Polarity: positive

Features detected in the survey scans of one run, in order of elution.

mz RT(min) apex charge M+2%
125.082 9.37 2.2e4 - -
532.378 9.43 6.2e3 - -
429.372 9.44 8.3e3 1 -
165.115 9.44 3.9e3 - -
236.070 9.45 4.6e3 - -
236.073 9.48 4.1e3 - -
532.385 9.49 6.4e3 1 -
332.330 9.50 1.6e4 - -
312.326 9.50 1.2e4 - -
316.928 9.50 9.5e3 - -
140.997 9.50 7.6e3 - -
310.307 9.50 6.2e3 - -
758.567 9.51 1.3e4 - -
166.107 9.51 8.3e3 - -
808.578 9.51 4.3e3 - -
810.594 9.51 3.7e3 - -
581.365 9.52 6.2e3 - -
488.356 9.52 5.5e3 1 10
229.139 9.52 8.5e3 - -
220.023 9.52 6.0e3 1 -
166.104 9.54 8.2e3 - -
553.628 9.54 7.3e3 - -
625.389 9.54 4.8e3 - -
569.364 9.54 4.4e3 1 23
229.142 9.55 9.2e3 - -
357.137 9.56 3.8e3 - -
229.142 9.62 9.1e3 - -
784.572 9.62 4.8e3 - -
413.265 9.64 3.7e3 - -
532.383 9.64 7.3e3 - -
810.596 9.66 4.5e3 1 -
444.332 9.68 4.0e3 - -
783.563 9.68 3.9e3 - -
808.587 9.71 4.0e3 - -
429.370 9.71 5.2e3 1 -
532.384 9.72 6.5e3 1 -
217.104 9.73 1.2e4 - -
166.106 9.74 8.2e3 - -
229.139 9.74 9.3e3 - -
220.026 9.74 5.6e3 - -
761.579 9.74 3.7e3 - -
808.576 9.77 4.4e3 - -
494.315 9.79 3.9e3 - -
450.289 9.79 3.8e3 - -
139.096 9.82 3.7e3 - -
164.117 9.84 3.7e3 - -
236.070 9.84 5.5e3 - -
786.603 9.86 5.5e3 - -
532.387 9.86 5.9e3 - -
361.234 9.88 4.6e3 - -
761.592 9.88 4.1e3 - -
738.545 9.89 5.4e3 - -
261.130 9.90 1.1e4 - -
236.070 9.91 5.0e3 - -
217.104 9.95 1.2e4 - -
185.115 9.95 6.8e3 - -
808.576 9.95 6.6e3 - -
532.382 9.97 6.8e3 - -
140.998 10.00 1.0e4 - -
338.339 10.00 9.1e3 - -
316.927 10.00 8.1e3 - -
310.309 10.00 8.0e3 - -
167.992 10.00 7.1e3 - -
236.070 10.01 6.2e3 - -
413.265 10.01 4.6e3 - -
780.554 10.01 4.4e3 - -
217.104 10.01 1.2e4 - -
229.139 10.03 9.2e3 - -
488.356 10.03 4.9e3 - -
357.132 10.06 3.6e3 - -
625.392 10.07 4.4e3 1 -
620.443 10.08 4.0e3 - -
229.142 10.10 9.4e3 - -
558.484 10.12 1.0e4 - -
518.493 10.12 7.8e3 1 -
109.075 10.13 6.8e3 - -
808.579 10.14 7.8e3 - -
220.023 10.14 5.7e3 - -
761.578 10.14 5.2e3 - -
559.491 10.14 3.7e3 - -
261.130 10.15 1.3e4 - -
217.104 10.17 1.3e4 - -
620.436 10.17 4.1e3 - -
576.408 10.18 6.7e3 - -
137.107 10.19 4.6e3 - -
123.091 10.20 1.6e4 - -
783.565 10.20 5.9e3 - -
761.586 10.20 5.7e3 1 -
220.023 10.20 5.6e3 - -
357.137 10.20 3.6e3 - -
236.070 10.21 6.4e3 - -
229.139 10.22 9.4e3 - -
247.167 10.22 4.0e3 - -
229.142 10.22 9.9e3 - -
124.202 10.23 6.1e3 - -
166.102 10.24 7.8e3 - -
226.952 10.26 4.3e3 - -
236.073 10.27 5.9e3 1 -
229.139 10.37 8.7e3 - -
166.104 10.37 7.3e3 - -
